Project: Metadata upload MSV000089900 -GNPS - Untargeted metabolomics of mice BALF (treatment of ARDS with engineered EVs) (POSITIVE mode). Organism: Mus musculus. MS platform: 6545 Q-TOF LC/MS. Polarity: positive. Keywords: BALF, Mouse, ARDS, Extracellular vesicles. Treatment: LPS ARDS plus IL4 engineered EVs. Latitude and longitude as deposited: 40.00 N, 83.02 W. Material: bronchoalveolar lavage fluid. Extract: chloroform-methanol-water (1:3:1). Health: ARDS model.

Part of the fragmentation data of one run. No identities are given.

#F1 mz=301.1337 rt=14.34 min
73.0671=5, 84.9602=20, 101.0953=6, 102.9718=6, 111.1147=11,
127.0064=100, 183.0990=6, 195.0683=6, 209.1862=5, 213.0828=4,
225.8465=5, 236.9504=5, 254.9366=5, 255.1275=11

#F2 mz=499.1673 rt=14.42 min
84.0782=1, 133.0822=1, 210.1179=2, 347.9521=4, 415.3717=4,
432.2649=4, 466.8903=4, 472.7070=1, 484.4061=1, 490.3866=2,
492.9877=2, 494.2561=4, 497.1989=4, 499.1655=100

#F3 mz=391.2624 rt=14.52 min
86.0947=11, 89.0604=6, 163.0157=11, 193.1249=4, 286.9143=3,
303.2213=5, 303.2393=3, 305.2104=6, 310.9330=5, 312.9751=8,
322.9439=4, 331.8550=4, 383.3152=3, 391.2619=100

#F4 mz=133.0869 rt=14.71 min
68.9820=4, 71.0461=4, 73.0272=4, 76.9975=2, 80.0522=4,
88.9693=30, 89.0597=6, 100.9332=10, 101.0090=100, 102.0085=4,
119.0173=2, 133.0858=25

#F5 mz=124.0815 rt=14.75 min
58.0411=61, 58.0693=2, 71.0485=21, 73.0285=100, 80.0554=42,
80.0728=7, 80.0887=3, 102.0683=44

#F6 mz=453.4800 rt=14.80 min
89.0603=8, 124.0808=7, 310.8521=5, 378.3867=5, 387.0715=6,
401.7505=6, 408.7486=7, 409.0043=5, 431.9494=6, 435.4157=6,
441.2740=6, 450.4424=6, 450.8062=6, 453.4792=100

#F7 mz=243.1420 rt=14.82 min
58.0431=25, 80.0622=4, 102.0673=9, 177.1090=57, 197.1015=9,
199.1260=100, 210.9490=32, 211.1704=38, 221.1386=78, 225.1790=17

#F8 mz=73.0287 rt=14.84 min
71.9494=6, 72.9350=3, 73.0283=100, 73.0462=21, 73.0638=20,
73.2263=2, 73.2649=1

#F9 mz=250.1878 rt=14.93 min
217.9150=14, 218.0204=5, 218.0419=2, 219.0077=1, 221.1088=7,
234.0573=5, 234.1293=12, 234.1704=1, 234.1970=1, 235.0703=12,
235.1075=5, 235.1448=1, 250.1864=100

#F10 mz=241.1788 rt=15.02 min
81.0310=17, 110.0715=3, 139.0715=10, 153.0893=5, 168.1113=4,
183.1361=12, 197.1907=2, 241.1780=100

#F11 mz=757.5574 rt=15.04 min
97.0975=1, 161.1167=2, 469.0030=4, 490.5102=3, 530.2167=3,
716.0802=3, 722.2209=2, 723.1021=4, 735.0906=4, 748.1378=2,
749.9957=5, 753.9030=3, 754.9756=3, 757.5536=100

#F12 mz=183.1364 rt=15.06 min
99.0798=4, 107.0848=3, 109.1008=6, 134.9162=2, 136.9309=2,
150.9454=2, 150.9853=4, 165.0156=5, 183.1361=100

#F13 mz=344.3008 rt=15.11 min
133.8633=1, 240.2322=3, 241.2368=6, 284.1730=3, 299.1753=6,
301.1671=1, 302.9852=1, 313.1832=2, 326.3005=1, 327.0792=10,
327.1259=1, 327.2598=2, 328.0875=2, 344.3002=100

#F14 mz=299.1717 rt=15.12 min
92.0486=11, 183.0929=57, 210.0798=15, 211.0881=100, 211.1292=3,
219.2096=4, 221.1321=3, 229.0968=3, 240.2313=2, 248.9688=3,
257.1254=3, 267.1665=3, 268.2709=6, 268.8761=5

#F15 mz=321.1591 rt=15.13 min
57.0321=11, 57.0676=4, 95.0161=6, 108.0726=6, 112.1201=7,
131.0037=16, 131.0266=2, 162.1765=5, 186.0502=19, 197.1005=3,
203.1373=12, 295.1906=3, 302.8957=9, 321.1597=100

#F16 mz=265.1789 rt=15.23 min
89.0585=4, 155.0964=8, 175.0752=3, 180.1331=1, 221.1334=6,
232.8511=5, 233.0283=3, 247.0031=5, 247.1656=8, 247.2054=6,
255.8971=1, 265.1783=100

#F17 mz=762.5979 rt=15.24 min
133.0851=4, 184.0682=3, 380.3638=2, 434.4065=6, 480.4547=6,
606.2708=2, 665.7761=2, 669.0400=3, 669.3273=4, 685.3926=2,
732.5558=2, 759.4835=3, 759.7532=3, 762.5955=100

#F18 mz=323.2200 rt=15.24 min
85.1021=3, 102.0689=7, 123.1230=2, 177.1106=2, 271.7638=2,
276.1531=3, 290.9265=2, 290.9970=4, 291.1959=9, 291.8981=1,
292.0110=2, 297.0508=3, 298.1226=7, 323.2210=100

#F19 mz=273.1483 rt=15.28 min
102.0492=4, 201.1492=9, 226.9286=11, 240.9517=3, 241.0610=2,
241.1508=2, 242.0517=4, 242.0800=7, 247.8909=9, 255.0116=5,
256.2633=3, 257.0785=6, 257.8705=10, 273.1479=100

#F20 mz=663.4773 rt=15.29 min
89.0596=2, 117.0890=5, 146.0934=3, 177.1104=3, 497.2552=2,
519.0646=4, 528.0981=5, 581.3464=4, 594.7557=4, 615.0892=5,
641.1661=5, 647.5901=4, 655.2108=5, 663.4769=100

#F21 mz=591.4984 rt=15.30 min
382.7945=5, 478.4638=4, 485.5126=5, 539.1780=5, 540.9330=5,
552.5865=5, 553.5604=5, 563.6589=5, 579.2169=5, 580.5228=5,
584.5993=5, 588.1865=5, 589.8317=9, 591.4978=100

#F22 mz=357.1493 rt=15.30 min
143.0273=1, 209.0855=1, 306.8606=2, 324.8889=3, 324.9302=6,
324.9645=3, 325.0107=2, 325.1425=4, 325.1679=6, 325.2185=3,
325.9102=3, 340.7295=3, 341.2326=3, 357.1495=100

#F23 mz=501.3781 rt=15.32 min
95.0819=3, 177.1114=3, 390.8643=4, 467.0081=4, 470.7682=3,
482.3775=5, 490.2580=3, 490.4831=4, 492.9570=5, 495.2726=4,
495.4764=5, 497.0341=4, 498.5315=5, 501.3773=100

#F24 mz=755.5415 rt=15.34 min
586.9030=4, 589.5287=9, 663.3892=4, 668.9822=10, 681.4210=3,
686.6691=6, 693.3821=3, 696.4517=2, 725.9021=2, 730.0061=11,
731.7665=9, 739.9611=9, 747.6457=1, 755.5386=100

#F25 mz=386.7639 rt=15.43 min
81.0712=7, 86.0986=10, 157.1581=4, 162.9433=2, 163.0137=8,
165.0586=3, 293.1727=5, 294.1817=3, 295.1965=100, 296.2010=21,
340.1908=3, 351.1242=3, 355.1019=3, 355.1669=2

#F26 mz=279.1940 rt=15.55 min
57.0312=23, 57.0685=100, 64.0360=4, 72.0504=4, 83.0496=7,
107.0516=10, 149.0253=33, 167.0321=23, 170.9212=9, 215.8671=23,
228.9573=9, 229.0350=6, 279.1957=27

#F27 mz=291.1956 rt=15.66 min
195.1255=10, 207.0989=9, 208.9659=1, 216.0023=7, 227.0777=2,
233.1472=3, 243.2439=3, 249.1839=13, 271.9972=1, 273.1744=14,
291.1940=100

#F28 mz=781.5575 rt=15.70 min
146.9810=1, 301.2155=1, 335.1236=3, 392.0111=1, 469.3224=1,
746.9616=1, 748.1579=1, 749.3017=1, 764.5214=2, 765.5367=1,
777.7643=1, 778.9880=5, 781.5544=100

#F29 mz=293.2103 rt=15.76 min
57.0699=99, 95.0847=46, 111.0801=57, 172.9408=61, 175.0369=37,
177.1292=25, 193.1566=31, 216.9460=24, 217.0588=15, 218.9974=18,
233.0076=20, 261.0423=48, 261.1837=7, 293.2083=100

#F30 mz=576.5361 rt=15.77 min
73.0293=4, 297.2062=1, 377.3791=4, 527.2010=2, 528.6346=2,
539.5944=2, 543.8589=2, 544.3816=3, 554.9930=3, 560.1967=4,
560.3730=5, 570.3675=1, 570.8872=3, 576.5350=100

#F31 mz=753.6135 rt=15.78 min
86.0972=3, 89.0611=5, 123.1170=2, 146.9825=10, 177.1108=2,
301.1418=100, 439.2239=2, 475.4631=23, 476.4625=3, 478.3240=9,
512.0223=2, 549.4892=2, 571.4742=9, 695.4604=17

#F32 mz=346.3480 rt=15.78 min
57.0720=3, 58.0664=4, 60.0793=5, 61.0825=2, 83.0843=2,
91.0542=18, 147.0262=3, 216.9995=28, 235.0079=12, 254.2847=13,
255.2884=2, 291.0694=2, 314.1943=2, 346.3482=100

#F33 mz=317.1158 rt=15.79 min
57.0687=100, 87.9780=54, 131.0016=15, 149.1011=32, 165.1604=71,
165.9917=30, 195.9428=48, 210.9322=24, 225.1847=41, 255.1696=18,
255.2086=28, 266.9434=30, 295.1961=48, 299.1595=24

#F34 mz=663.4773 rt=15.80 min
57.0683=4, 166.0885=3, 167.0998=3, 273.0075=4, 301.1449=5,
357.1486=3, 439.2000=6, 495.2676=18, 497.3907=7, 519.3666=6,
551.3305=15, 552.3337=3, 607.3923=25, 663.4813=100

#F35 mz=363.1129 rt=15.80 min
80.0482=4, 113.0285=8, 123.0864=3, 175.1492=4, 204.9836=6,
217.0545=44, 235.0633=3, 259.1331=5, 261.0435=100, 290.1497=6,
295.1905=3, 318.8654=3, 333.1898=4, 363.1115=7

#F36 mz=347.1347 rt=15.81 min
65.0379=6, 68.9801=5, 89.0608=21, 129.0213=4, 143.0545=5,
208.0112=4, 216.9992=100, 218.0006=4, 235.0082=29, 254.2852=6,
265.2028=6, 291.0687=7, 315.1787=5, 347.1302=7

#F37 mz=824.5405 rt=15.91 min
67.0529=6, 86.0947=7, 146.9826=10, 184.0741=6, 286.1706=6,
478.3357=13, 504.3479=10, 551.5088=7, 573.4932=6, 697.4793=31,
698.4789=5, 756.5525=100, 757.2602=7, 818.9070=7

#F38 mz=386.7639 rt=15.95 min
86.0950=19, 95.0863=7, 124.9988=3, 133.0623=4, 143.1411=3,
163.0178=3, 222.0222=2, 224.1075=3, 229.1073=3, 259.1430=3,
293.1769=5, 294.1805=5, 295.1955=100, 296.2000=16

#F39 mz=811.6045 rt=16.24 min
58.0387=3, 60.0787=3, 73.0309=3, 105.0702=3, 133.0861=5,
184.0736=100, 185.0776=23, 234.1579=3, 321.2088=3, 478.9493=3,
608.8027=4, 742.9093=3, 754.5379=6, 811.6061=16

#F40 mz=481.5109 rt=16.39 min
57.0341=3, 89.0578=1, 115.0782=1, 172.1233=1, 186.2208=11,
214.2530=1, 239.1079=1, 266.1253=1, 270.3166=10, 415.0677=3,
481.5112=100

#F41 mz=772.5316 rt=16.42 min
67.0539=1, 108.0831=3, 162.9530=1, 184.0687=2, 338.2748=2,
399.7649=2, 431.3034=1, 594.1042=5, 595.0288=1, 732.3588=1,
758.5543=2, 759.5367=2, 760.5678=3, 772.5283=100

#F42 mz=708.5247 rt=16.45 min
71.0505=8, 99.0782=6, 146.9775=4, 184.0453=9, 184.0742=100,
185.0780=45, 186.0795=14, 495.2697=13, 497.3870=5, 498.7637=4,
551.3293=15, 607.3897=27, 608.3979=7, 663.4510=20

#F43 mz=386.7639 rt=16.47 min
54.9843=6, 86.0961=13, 106.0078=4, 113.0785=4, 147.0804=4,
163.0158=4, 166.0599=4, 181.0251=4, 184.0733=7, 229.1063=5,
293.1785=9, 294.1787=7, 295.1953=100, 296.2021=13

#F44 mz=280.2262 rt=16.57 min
57.0677=24, 88.9759=8, 133.0663=29, 149.0192=24, 150.0296=28,
212.0280=17, 212.0632=2, 234.9481=7, 280.2231=100

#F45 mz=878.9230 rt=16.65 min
71.0858=6, 86.0950=8, 184.0701=5, 186.2281=5, 296.0245=7,
392.2407=5, 397.4175=8, 425.4483=93, 425.6747=4, 426.4511=75,
427.4536=4, 453.4787=78, 454.4818=100, 455.4904=5

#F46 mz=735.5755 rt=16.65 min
87.0995=2, 184.0739=100, 184.1238=3, 185.0776=15, 735.5746=14

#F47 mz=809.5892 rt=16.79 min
146.9814=1, 184.0675=1, 358.3116=2, 497.3924=1, 757.5591=3,
763.4813=2, 763.5085=1, 770.1906=6, 772.7681=2, 791.4856=1,
796.4963=1, 809.5859=100

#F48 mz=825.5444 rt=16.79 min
86.0938=7, 146.9809=17, 184.0748=14, 418.4257=7, 426.4529=6,
504.3431=7, 552.5054=8, 574.4870=7, 697.4846=8, 698.4811=35,
699.4771=6, 756.5460=6, 757.5545=100, 758.5574=7

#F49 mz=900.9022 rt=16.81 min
59.0466=9, 71.0869=5, 95.0816=5, 228.0799=6, 419.3972=5,
447.4308=100, 448.4352=67, 475.4617=92, 476.4664=57, 526.3359=5,
638.3301=4, 688.4554=4, 756.5630=6, 832.5771=13

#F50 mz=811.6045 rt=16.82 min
86.0982=5, 89.0578=2, 184.0734=100, 185.0779=16, 186.0776=2,
309.1080=2, 364.1570=2, 478.3259=2, 479.3434=3, 489.3038=2,
525.3715=3, 754.5368=3, 811.6076=14

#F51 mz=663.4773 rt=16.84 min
57.0682=7, 100.9897=3, 251.0475=2, 383.1433=1, 439.2061=9,
495.2683=25, 497.3850=7, 519.3691=3, 551.3298=55, 552.3309=4,
561.3365=2, 607.3923=53, 608.3927=4, 663.4825=100

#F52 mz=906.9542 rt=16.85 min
186.2238=3, 254.1812=3, 338.3421=6, 397.4212=4, 398.4137=4,
425.4442=6, 425.4660=4, 426.4494=13, 453.4790=99, 454.4824=100,
481.5084=13, 482.5147=14, 619.3406=4, 697.4695=4

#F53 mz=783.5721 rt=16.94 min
86.0951=17, 133.0321=7, 146.9814=35, 184.0728=27, 185.0762=13,
186.0783=6, 265.2513=7, 578.5197=9, 599.5046=10, 600.5073=37,
724.4991=63, 725.5015=6, 743.5328=4, 783.5721=100

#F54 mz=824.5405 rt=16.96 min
184.0694=3, 418.1167=1, 573.4979=2, 680.4401=1, 693.4554=1,
743.3212=1, 745.5895=1, 756.5538=5, 756.7164=1, 792.0441=3,
819.5616=1, 820.0890=1, 824.5400=100

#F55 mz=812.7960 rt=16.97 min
184.0743=2, 338.3436=1, 360.3221=6, 456.2102=1, 475.4612=22,
476.4697=1, 571.4720=1, 627.5385=1, 689.7552=1, 693.4463=1,
789.9291=1, 792.1967=1, 811.2644=2, 812.7944=100

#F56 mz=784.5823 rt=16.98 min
57.0707=5, 86.0942=7, 146.9823=8, 184.0737=85, 313.2722=2,
360.3239=9, 447.4306=100, 467.2531=2, 579.5374=8, 601.5120=13,
725.5038=18, 726.5040=4, 777.7029=5, 784.5807=35

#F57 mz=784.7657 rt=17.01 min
86.0950=8, 146.9829=27, 147.9864=3, 184.0748=100, 185.0734=3,
360.3234=18, 447.4292=79, 448.4352=6, 599.5027=3, 600.5036=6,
601.5123=8, 725.5031=15, 726.4991=2

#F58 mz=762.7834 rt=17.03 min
184.0737=100, 185.0770=10, 186.0779=4, 425.4497=36

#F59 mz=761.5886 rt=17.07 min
86.0951=3, 124.9978=2, 184.0741=100, 184.1273=2, 185.0768=18,
761.5862=14

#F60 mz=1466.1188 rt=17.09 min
86.0952=6, 184.0751=78, 185.0746=4, 198.0921=2, 466.2659=2,
706.5426=3, 732.5568=25, 733.5668=4, 734.5706=42, 735.5705=4,
760.5927=3, 1466.1133=100

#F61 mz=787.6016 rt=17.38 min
146.9818=6, 184.0733=100, 185.0780=14, 478.3283=3, 697.4786=2,
787.6053=12

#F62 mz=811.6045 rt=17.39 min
73.0635=3, 155.1098=2, 175.0975=2, 184.0739=100, 185.0745=11,
287.2343=2, 571.4794=2, 595.3097=3, 811.6024=22

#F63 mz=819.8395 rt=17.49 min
57.0684=4, 85.1009=4, 130.1565=3, 133.0880=5, 184.0721=11,
268.3067=6, 341.3524=78, 384.9692=7, 413.3870=4, 441.4179=5,
479.4944=100, 480.4975=5, 563.2825=3, 653.4109=3

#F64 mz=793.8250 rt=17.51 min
86.0966=5, 184.0732=42, 341.3543=60, 342.3594=4, 453.4805=100,
454.4854=9, 478.3260=6, 479.3372=5, 573.4796=6, 652.5414=5,
653.5546=8, 723.4888=5, 727.7062=5, 756.5582=8

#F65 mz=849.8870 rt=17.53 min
184.0723=3, 341.3512=4, 509.2864=3, 509.5409=19, 509.6789=1,
581.2676=2, 790.5976=1, 827.0500=1, 844.8154=1, 849.8896=100

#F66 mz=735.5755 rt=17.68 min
184.0742=100, 185.0771=10, 735.5723=11

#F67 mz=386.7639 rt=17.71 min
86.0964=21, 118.9197=2, 124.9984=4, 162.9482=2, 163.0148=4,
179.1469=3, 181.0251=2, 279.2156=3, 293.1816=6, 294.1835=5,
295.1955=100, 296.1959=15, 323.2305=5

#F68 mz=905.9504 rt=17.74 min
397.4154=2, 399.4286=2, 455.0080=1, 509.4043=2, 509.5400=7,
510.0399=1, 524.6943=1, 677.2351=1, 764.3364=1, 773.2458=6,
773.3154=1, 874.5444=1, 905.9504=100

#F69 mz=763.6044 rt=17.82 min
57.0323=4, 60.0786=4, 177.0961=4, 184.0748=100, 185.0768=15,
186.0769=3, 242.1402=3, 344.1878=3, 361.2197=3, 419.2415=3,
478.3307=7, 623.5038=3, 757.5529=3, 763.6027=13

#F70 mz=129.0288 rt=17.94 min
68.9787=5, 79.0136=2, 82.9612=2, 84.9560=1, 92.0702=1,
97.0028=23, 100.9327=10, 100.9915=1, 109.0247=7, 115.0141=2,
129.0303=100

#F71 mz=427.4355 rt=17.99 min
339.3442=11, 340.7310=1, 394.9277=1, 394.9546=1, 395.0191=3,
395.0577=2, 395.3073=1, 395.4038=11, 395.7556=3, 409.3474=2,
411.8873=1, 417.8260=2, 427.4349=100

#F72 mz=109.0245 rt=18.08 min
74.0852=1, 76.9267=15, 76.9694=1, 76.9958=10, 79.0124=24,
79.0595=1, 81.9516=3, 84.9581=12, 95.0067=5, 107.0058=7,
109.0237=100

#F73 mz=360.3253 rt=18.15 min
163.0728=36, 214.9162=26, 215.8745=20, 246.0493=40, 265.9120=24,
278.8556=23, 278.9482=31, 291.8283=31, 292.9188=39, 294.8737=40,
309.9249=23, 314.2069=26, 353.1721=22, 360.3206=100

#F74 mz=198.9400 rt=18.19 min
84.9603=100, 120.9537=23, 120.9879=28, 135.0177=30, 136.0381=13,
136.9836=36, 137.0355=14, 137.9269=16, 151.0013=15, 166.9404=16,
168.9826=19, 168.9975=24, 180.9088=13, 181.0087=15

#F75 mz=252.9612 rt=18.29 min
84.9586=5, 174.9481=4, 188.9128=6, 190.9390=5, 202.9589=6,
206.9827=4, 220.8638=17, 220.9379=26, 220.9748=14, 224.9002=7,
234.9512=18, 235.0559=10, 236.9191=4, 252.9613=100

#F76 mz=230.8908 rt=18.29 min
84.9590=100, 112.9004=30, 129.0628=19, 138.9877=19, 150.9652=15,
154.9482=17, 154.9752=17, 156.8911=78, 168.9065=19, 180.9718=15,
192.0539=18, 198.9415=53, 198.9859=21, 212.9909=15

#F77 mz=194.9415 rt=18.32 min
84.9600=100, 106.9733=5, 116.9505=6, 132.9379=6, 134.9406=4,
135.0438=6, 143.0856=3, 147.0239=6, 148.9565=23, 151.9654=3,
152.9321=5, 162.9817=4, 163.0168=10, 177.0356=9

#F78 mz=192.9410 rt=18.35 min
75.0130=17, 84.9589=100, 117.0221=9, 128.9884=7, 131.0090=56,
132.9301=7, 132.9520=33, 133.0277=22, 146.0939=18, 148.9567=13,
152.9621=9, 161.0201=18, 172.9356=18, 175.0380=8

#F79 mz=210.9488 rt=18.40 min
80.9464=4, 91.9876=4, 146.9601=2, 166.8680=6, 178.8816=2,
178.9580=33, 178.9842=14, 179.0283=3, 179.9566=7, 180.9319=5,
192.9356=4, 193.0460=19, 194.9074=11, 210.9468=100

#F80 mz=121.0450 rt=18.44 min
60.9871=5, 75.0034=5, 83.9759=5, 84.9603=5, 88.9526=100,
88.9686=26, 89.0189=6, 90.9930=5, 92.9790=7, 93.0135=25,
103.0077=7, 111.9768=4, 113.9588=4, 121.0446=39

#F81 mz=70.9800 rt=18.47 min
70.0400=5, 70.9807=43, 71.0246=1, 71.0494=100, 71.0941=1

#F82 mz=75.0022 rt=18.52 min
50.9728=18, 51.4921=24, 63.0009=21, 75.0017=100

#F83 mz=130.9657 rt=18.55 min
84.9600=100, 86.9522=3, 86.9729=11, 98.9351=3, 98.9768=11,
128.9391=4, 130.9652=73

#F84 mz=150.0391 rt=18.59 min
84.9591=14, 85.9628=29, 87.9619=16, 102.9474=45, 102.9681=8,
104.9622=38, 116.9843=19, 117.9712=100, 117.9880=50, 119.9508=36,
119.9871=51, 132.0290=24, 140.9294=8, 150.0386=64

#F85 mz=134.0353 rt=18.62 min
57.9412=7, 58.0173=5, 69.9805=5, 71.9291=8, 88.9665=6,
89.9424=6, 90.9677=4, 101.0091=13, 101.9519=4, 102.0105=100,
104.9475=4, 108.9669=6, 117.9394=5, 134.0367=35

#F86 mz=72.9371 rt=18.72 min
55.0157=17, 55.0532=15, 55.0822=1, 56.9642=18, 60.9758=8,
72.9368=100

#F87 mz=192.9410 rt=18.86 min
84.9596=100, 85.0556=9, 96.9365=13, 100.9918=11, 104.9579=13,
104.9923=11, 116.9921=9, 128.9623=14, 131.0104=30, 142.9505=9,
160.9351=11, 160.9824=15, 161.0193=12, 172.9330=11

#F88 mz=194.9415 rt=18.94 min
64.9776=27, 83.0228=35, 84.9614=65, 89.0611=46, 130.9669=63,
148.9599=46, 148.9728=52, 162.9129=28, 162.9523=100, 163.0141=20,
167.9225=37, 176.9019=59, 176.9180=33, 177.0259=29

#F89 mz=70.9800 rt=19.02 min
70.9801=26, 71.0128=1, 71.0492=100, 71.0806=2

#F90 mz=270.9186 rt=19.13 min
80.9433=8, 178.9039=6, 224.9514=6, 238.8266=7, 238.8987=11,
238.9371=13, 242.9302=6, 250.9805=8, 252.9081=22, 252.9564=22,
254.8427=14, 261.8580=10, 261.9718=12, 270.9175=100

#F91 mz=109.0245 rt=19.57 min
58.9526=9, 62.9823=2, 76.9269=9, 76.9988=1, 79.0152=54,
80.9477=10, 80.9893=5, 90.9053=3, 90.9791=22, 92.9447=7,
95.0074=11, 109.0246=100
